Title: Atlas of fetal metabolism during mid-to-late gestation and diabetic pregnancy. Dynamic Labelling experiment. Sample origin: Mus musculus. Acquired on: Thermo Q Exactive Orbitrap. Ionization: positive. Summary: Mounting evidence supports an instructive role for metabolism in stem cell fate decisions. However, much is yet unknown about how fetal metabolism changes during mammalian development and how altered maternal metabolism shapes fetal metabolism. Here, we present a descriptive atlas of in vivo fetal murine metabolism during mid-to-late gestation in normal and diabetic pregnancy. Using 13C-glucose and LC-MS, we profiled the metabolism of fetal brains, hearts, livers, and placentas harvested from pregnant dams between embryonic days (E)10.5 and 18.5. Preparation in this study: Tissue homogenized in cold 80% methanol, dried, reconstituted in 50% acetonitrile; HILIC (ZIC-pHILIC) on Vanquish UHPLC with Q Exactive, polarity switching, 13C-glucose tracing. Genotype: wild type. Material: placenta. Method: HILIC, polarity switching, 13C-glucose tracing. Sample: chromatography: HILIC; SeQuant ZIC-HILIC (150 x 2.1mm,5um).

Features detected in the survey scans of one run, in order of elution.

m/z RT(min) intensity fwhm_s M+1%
400.855 12.37 3.7e3 70 -
76.076 12.37 3.4e3 23 -
354.209 12.37 3.4e3 163 -
83.086 12.37 3.3e3 76 -
151.050 12.37 2.1e3 26 -
141.066 12.42 3.7e3 33 -
244.870 12.42 2.8e3 20 -
149.096 12.42 2.2e3 27 -
129.957 12.48 5.9e3 166 -
202.068 12.48 5.2e3 156 -
292.035 12.48 4.6e3 50 -
145.133 12.48 4.5e3 27 -
300.897 12.48 4.2e3 105 -
273.959 12.48 3.3e3 63 -
311.944 12.48 3.1e3 50 -
314.017 12.48 2.8e3 17 -
240.930 12.48 2.6e3 47 -
103.087 12.53 6.6e3 53 -
140.959 12.53 5.2e3 115 -
352.920 12.53 5.1e3 94 -
709.932 12.53 5.0e3 36 -
378.873 12.53 4.6e3 70 -
422.864 12.53 4.4e3 77 -
80.948 12.53 2.8e3 20 -
194.137 12.53 2.7e3 67 -
117.102 12.59 2.3e4 30 -
230.916 12.59 5.0e3 98 -
214.983 12.59 3.2e3 23 -
208.934 12.59 3.1e3 74 -
664.784 12.64 1.6e4 33 80
374.902 12.64 1.5e4 84 -
112.117 12.64 9.0e3 33 -
335.157 12.64 5.6e3 77 -
438.840 12.64 3.9e3 63 -
278.902 12.64 3.0e3 84 -
156.990 12.64 2.7e3 20 -
113.109 12.70 6.1e3 182 -
162.076 12.70 3.5e3 70 -
304.065 12.76 7.4e4 13 -
84.081 12.76 6.8e4 10 -
388.021 12.76 5.4e4 13 -
206.152 12.76 4.3e4 26 18
286.055 12.76 3.2e4 13 -
276.071 12.76 3.1e4 13 -
555.145 12.76 2.4e4 13 -
268.103 12.76 3.2e3 50 -
318.938 12.76 2.9e3 66 -
274.993 12.76 2.6e3 27 -
96.064 12.81 5.7e3 583 -
173.136 12.81 5.0e3 741 -
147.106 12.86 3.4e4 13 -
112.076 12.86 3.0e4 13 -
130.080 12.86 1.8e4 16 -
333.016 12.86 1.1e4 29 -
354.998 12.86 5.6e3 46 -
344.227 12.86 4.2e3 119 -
114.128 12.86 3.2e3 26 -
147.106 12.92 5.4e4 19 -
147.118 12.92 2.4e4 23 -
479.122 12.92 2.1e4 16 -
277.198 12.92 1.8e4 734 -
212.078 12.92 1.5e4 33 -
417.121 12.92 1.4e4 16 -
130.090 12.92 1.4e4 19 -
307.050 12.92 1.3e4 23 -
229.074 12.92 1.3e4 19 -
147.103 12.92 1.2e4 16 -
189.081 12.92 1.2e4 19 -
130.105 12.92 1.2e4 13 -
152.068 12.92 1.2e4 19 -
247.042 12.92 1.1e4 26 -
207.092 12.92 9.5e3 19 -
113.090 12.92 9.5e3 92 -
130.079 12.92 5.7e3 16 -
170.092 12.92 5.2e3 29 -
183.138 12.92 4.9e3 184 -
235.075 12.92 4.4e3 19 -
99.081 12.92 4.0e3 106 -
253.179 12.92 3.8e3 63 -
85.065 12.92 3.5e3 39 -
136.087 12.92 3.2e3 36 -
95.061 12.97 7.6e4 393 -
185.068 12.97 6.0e4 19 -
212.086 12.97 5.5e4 62 -
184.090 12.97 5.5e4 26 -
212.105 12.97 5.3e4 76 -
399.155 12.97 5.2e4 19 14
402.163 12.97 5.1e4 19 14
148.110 12.97 4.7e4 23 -
207.050 12.97 4.3e4 19 -
213.094 12.97 4.0e4 86 -
311.034 12.97 3.0e4 19 -
101.108 12.97 2.9e4 19 -
465.127 12.97 2.9e4 19 -
423.182 12.97 2.7e4 19 -
315.199 12.97 1.9e4 13 -
131.083 12.97 1.5e4 19 -
289.053 12.97 1.5e4 19 -
567.243 12.97 1.4e4 16 -
337.181 12.97 1.3e4 13 -
570.250 12.97 1.1e4 13 -
502.997 12.97 1.1e4 23 -
603.232 12.97 1.1e4 13 -
375.137 12.97 9.3e3 13 -
413.163 12.97 8.7e3 13 -
425.019 12.97 8.5e3 23 -
435.145 12.97 8.4e3 13 -
111.092 12.97 8.1e3 23 -
212.062 12.97 7.9e3 26 -
290.268 12.97 7.9e3 750 -
212.076 12.97 7.8e3 79 -
285.069 12.97 7.1e3 23 -
212.114 12.97 7.0e3 59 -
571.090 12.97 6.9e3 23 -
553.114 12.97 6.7e3 16 -
96.089 12.97 5.5e3 206 -
273.068 12.97 5.5e3 19 -
389.011 12.97 5.0e3 19 -
127.050 12.97 4.9e3 23 -
192.073 12.97 4.5e3 13 -
209.048 12.97 3.8e3 16 -
452.320 12.97 3.8e3 216 -
202.107 12.97 3.5e3 69 -
145.097 12.97 3.5e3 19 -
197.117 12.97 3.5e3 33 -
297.040 13.02 3.7e4 33 -
385.028 13.02 1.6e4 23 -
445.163 13.02 1.4e4 43 -
633.214 13.02 9.8e3 16 -
505.119 13.02 9.6e3 23 -
501.103 13.02 8.0e3 16 -
313.014 13.02 5.2e3 26 -
443.145 13.02 5.1e3 13 -
236.081 13.02 4.4e3 110 -
193.158 13.02 4.2e3 246 -
113.118 13.02 4.0e3 59 -
225.184 13.02 3.8e3 36 -
232.040 13.02 3.5e3 120 -
388.253 13.02 3.3e3 182 -
337.032 13.08 2.8e4 36 -
128.071 13.08 2.7e4 49 -
214.646 13.08 2.3e4 19 -
363.045 13.08 1.0e4 33 -
424.145 13.08 7.4e3 26 -
160.967 13.08 4.4e3 17 -
353.006 13.08 4.1e3 19 -
124.112 13.08 4.1e3 209 -
143.070 13.08 2.8e3 29 -
403.004 13.13 1.6e4 43 -
442.996 13.13 5.4e3 20 -
212.130 13.13 4.3e3 33 -
177.127 13.13 3.2e3 20 -
209.154 13.13 3.1e3 43 -
127.087 13.19 4.5e3 43 -
406.201 13.19 3.9e3 13 -
133.086 13.24 3.6e3 140 -
185.128 13.36 1.4e4 26 -
369.248 13.36 1.0e4 26 -
140.107 13.36 4.4e3 40 -
124.937 13.36 3.6e3 20 -
234.917 13.41 5.6e4 203 -
157.108 13.41 1.6e4 16 -
250.891 13.41 1.3e4 157 -
174.124 13.41 1.0e4 20 -
362.022 13.41 8.9e3 196 -
112.109 13.41 8.0e3 20 -
164.920 13.41 5.7e3 173 -
146.925 13.41 5.1e3 256 -
202.885 13.41 4.8e3 103 -
242.878 13.41 4.1e3 77 -
133.101 13.41 4.1e3 33 -
124.097 13.41 2.9e3 27 -
130.097 13.47 7.7e4 13 6
175.112 13.47 6.7e4 20 -
179.128 13.47 4.5e4 23 19
357.249 13.47 4.3e4 23 19
186.912 13.47 2.8e4 166 -
260.171 13.47 1.1e4 20 -
266.896 13.47 6.5e3 127 -
193.002 13.47 5.6e3 565 -
70.064 13.47 5.2e3 30 -
140.070 13.47 4.7e3 30 -
228.006 13.47 4.3e3 33 -
165.091 13.47 4.1e3 30 -
230.916 13.47 3.7e3 30 -
186.221 13.47 3.4e3 30 -
318.899 13.47 3.2e3 20 -
99.044 13.47 3.2e3 20 -
175.111 13.52 7.4e4 26 -
168.946 13.52 3.7e4 193 -
219.108 13.52 2.5e4 20 -
175.131 13.52 1.7e4 23 -
325.046 13.52 1.4e4 17 -
253.096 13.52 5.7e3 20 -
187.107 13.52 4.9e3 777 -
180.101 13.52 4.6e3 575 -
161.136 13.52 4.2e3 23 -
191.164 13.52 4.2e3 26 -
124.087 13.52 4.1e3 83 -
208.934 13.52 4.1e3 83 -
